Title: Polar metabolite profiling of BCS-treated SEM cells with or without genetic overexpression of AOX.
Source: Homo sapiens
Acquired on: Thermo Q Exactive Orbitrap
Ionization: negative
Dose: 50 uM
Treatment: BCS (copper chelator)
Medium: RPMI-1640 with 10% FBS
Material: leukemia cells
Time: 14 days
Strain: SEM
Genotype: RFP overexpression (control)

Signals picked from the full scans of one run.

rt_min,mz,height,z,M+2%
1.90,155.992,1.9e6,-,-
1.92,374.245,4.9e6,1,-
1.92,293.176,4.7e6,1,4
1.92,408.980,2.3e6,1,-
1.92,820.575,2.2e6,1,20
1.92,274.002,1.9e6,-,-
1.92,846.593,1.5e6,-,-
1.94,309.171,1.6e6,1,-
1.94,193.090,2.5e6,-,-
1.97,547.962,1.2e7,1,40
1.99,763.566,1.5e6,1,-
2.02,171.139,2.4e6,1,-
2.04,157.123,1.0e7,1,-
2.07,94.980,2.0e6,-,-
2.09,192.049,9.9e6,1,-
2.09,165.041,3.1e6,1,9
2.11,333.092,6.9e6,1,4
2.11,289.101,2.2e6,1,5
2.14,143.108,4.9e6,-,-
2.22,242.176,3.1e7,1,1
2.24,457.053,2.1e6,1,8
2.24,129.092,4.9e6,1,-
2.27,153.023,1.8e6,-,-
2.32,228.160,3.6e6,1,1
2.34,155.986,2.6e7,1,31
2.34,115.076,7.2e6,-,-
2.34,125.988,5.9e6,1,32
2.34,199.976,4.1e6,1,35
2.34,161.036,3.4e6,1,-
2.34,129.056,2.4e6,1,-
2.34,141.983,2.0e6,1,26
2.34,138.020,1.4e6,-,-
2.36,422.996,2.0e6,1,10
2.36,379.007,2.0e6,1,10
2.37,135.056,2.3e7,1,-
2.37,259.031,7.9e6,2,-
2.37,165.067,1.6e6,-,-
2.37,237.052,1.6e6,1,-
2.54,147.020,2.0e6,-,-
2.59,138.020,1.9e6,-,-
2.64,94.980,2.1e6,-,-
2.67,91.022,2.7e6,-,-
2.72,94.980,2.2e6,-,-
2.82,170.001,8.8e6,1,33
2.89,138.020,2.2e6,-,-
2.89,94.980,2.0e6,-,-
2.92,178.992,7.5e7,1,-
2.92,148.994,4.6e7,1,5
2.92,193.008,1.2e7,-,-
2.92,120.999,1.1e7,-,-
2.92,169.992,9.9e6,-,-
2.92,259.031,5.9e6,2,-
2.92,164.989,5.7e6,1,-
2.92,147.020,2.6e6,-,-
2.92,161.989,1.7e6,-,-
2.92,150.002,1.6e6,-,-
2.94,222.982,2.2e7,1,4
2.94,446.971,1.9e7,1,8
2.94,180.988,3.6e6,-,-
2.99,94.980,2.2e6,-,-
2.99,121.029,1.5e6,-,-
3.12,91.022,2.2e6,-,-
3.27,126.968,2.3e6,-,-
3.30,459.911,3.3e6,-,-
3.32,460.904,3.4e6,-,-
3.32,319.969,1.9e6,-,-
3.35,410.960,8.8e6,1,8
3.37,126.968,4.8e6,-,-
3.40,458.909,2.0e7,-,-
3.40,122.991,4.2e6,-,-
3.40,124.991,2.3e6,-,-
3.42,94.980,2.1e6,-,-
3.45,138.986,2.4e6,-,-
3.52,122.991,6.7e6,-,-
3.52,365.975,2.9e6,-,-
3.57,427.940,3.1e7,-,-
3.57,429.935,3.5e6,-,-
3.59,426.937,1.8e8,-,-
3.59,428.932,2.3e7,-,-
3.59,292.964,8.8e6,-,-
3.59,338.957,4.7e6,-,-
3.59,91.022,2.3e6,-,-
3.59,123.009,1.5e6,-,-
3.62,156.959,2.3e6,-,-
3.64,129.019,5.5e6,-,-
3.64,139.989,1.5e6,-,-
3.67,170.958,1.5e6,-,-
3.69,135.986,1.9e6,-,-
3.71,228.951,9.5e6,-,-
3.71,126.968,8.5e6,-,-
3.71,824.911,1.4e6,-,-
3.74,186.957,5.5e6,-,-
3.74,291.956,1.8e6,-,-
3.76,382.947,2.2e6,-,-
3.81,289.953,2.1e6,-,-
3.83,395.179,1.8e6,-,-
3.84,184.961,5.9e7,1,-
3.84,154.963,2.1e7,-,-
3.84,257.874,2.3e6,-,-
3.84,268.046,2.2e6,-,-
3.84,106.995,1.4e6,-,-
3.88,395.166,1.5e6,-,-
3.89,142.963,3.0e6,-,-
3.91,140.982,6.4e6,-,-
3.91,812.923,1.4e6,-,-
3.98,257.995,6.7e6,-,-
3.98,94.996,1.9e6,-,-
3.98,155.966,1.5e6,-,-
4.01,395.941,1.4e6,-,-
4.03,395.184,1.8e6,-,-
4.03,154.995,1.4e6,-,-
4.05,394.923,4.1e6,-,-
4.06,106.996,2.1e6,-,-
4.06,111.994,1.8e6,-,-
4.08,153.992,9.3e6,-,-
4.08,822.913,4.5e6,1,-
4.08,258.089,3.6e6,-,-
4.08,212.984,1.4e6,-,-
4.15,123.009,1.7e6,-,-
4.17,394.745,1.7e6,-,-
4.18,212.017,1.6e6,-,-
4.20,262.988,2.0e6,-,-
4.23,177.979,2.3e6,-,-
4.23,201.001,1.8e6,-,-
4.25,257.873,4.8e6,-,-
4.25,394.760,2.8e6,-,-
4.25,87.996,2.4e6,-,-
4.28,106.996,2.5e6,-,-
4.28,307.003,1.8e6,-,-
4.30,155.966,1.6e6,-,-
4.33,225.997,2.8e6,-,-
4.33,795.940,1.9e6,-,-
4.33,139.023,1.8e6,-,-
4.33,262.983,1.7e6,-,-
4.34,398.966,3.5e6,-,-
4.35,110.991,2.7e7,-,-
4.35,205.974,1.7e6,-,-
4.37,394.741,1.7e6,-,-
4.37,94.996,3.7e6,-,-
4.37,124.987,2.5e6,-,-
4.37,184.022,1.6e6,-,-
4.37,257.864,1.6e6,-,-
4.37,112.987,1.4e6,-,-
4.40,152.989,1.8e8,1,-
4.40,153.988,2.3e6,-,-
4.40,262.984,2.1e6,-,-
4.40,206.990,1.4e6,-,-
4.42,394.923,5.8e6,-,-
4.42,124.994,7.8e6,-,-
4.42,226.008,3.7e6,-,-
4.42,138.989,3.6e6,-,-
4.42,87.996,2.7e6,-,-
4.45,106.996,3.2e6,-,-
4.45,154.996,1.5e6,-,-
4.47,198.002,2.8e6,-,-
4.47,123.986,2.4e6,-,-
4.47,201.021,2.1e6,-,-
4.50,257.963,5.7e6,-,-
4.50,94.996,3.0e6,-,-
4.52,107.991,5.4e6,-,-
4.52,134.007,2.3e6,-,-
4.52,228.996,1.5e6,-,-
4.54,394.763,3.7e6,-,-
4.55,257.875,4.8e6,-,-
4.55,153.988,1.8e6,-,-
4.55,168.045,1.4e6,-,-
4.56,229.959,4.6e6,-,-
4.56,394.742,1.4e6,-,-
4.56,257.863,1.4e6,-,-
4.57,306.967,3.4e6,-,-
4.57,123.994,3.3e6,-,-
4.59,258.091,5.3e6,-,-
4.59,228.978,4.1e6,-,-
4.59,394.753,4.0e6,-,-
4.59,395.172,3.9e6,-,-
4.59,301.011,3.3e6,-,-
4.59,260.968,1.4e6,-,-
4.62,110.991,2.8e7,-,-
4.62,262.988,2.3e6,-,-
4.62,212.984,2.1e6,-,-
4.62,138.968,1.8e6,-,-
4.64,258.010,7.1e6,-,-
4.64,122.991,4.0e7,-,-
4.64,153.992,1.3e7,-,-
4.64,257.869,5.2e6,-,-
4.64,257.963,5.1e6,-,-
4.64,261.973,2.8e6,-,-
4.64,153.989,2.5e6,-,-
4.64,228.008,1.9e6,-,-
4.64,184.023,1.6e6,-,-
4.66,234.985,2.1e6,-,-
4.67,258.089,5.9e6,-,-
4.67,124.987,2.0e6,-,-
4.67,229.016,1.6e6,-,-
4.67,207.982,1.5e6,-,-
4.69,174.984,8.5e6,-,-
4.69,135.986,4.8e6,-,-
4.69,112.987,1.9e6,-,-
4.69,352.981,1.7e6,-,-
4.69,140.990,1.5e6,-,-
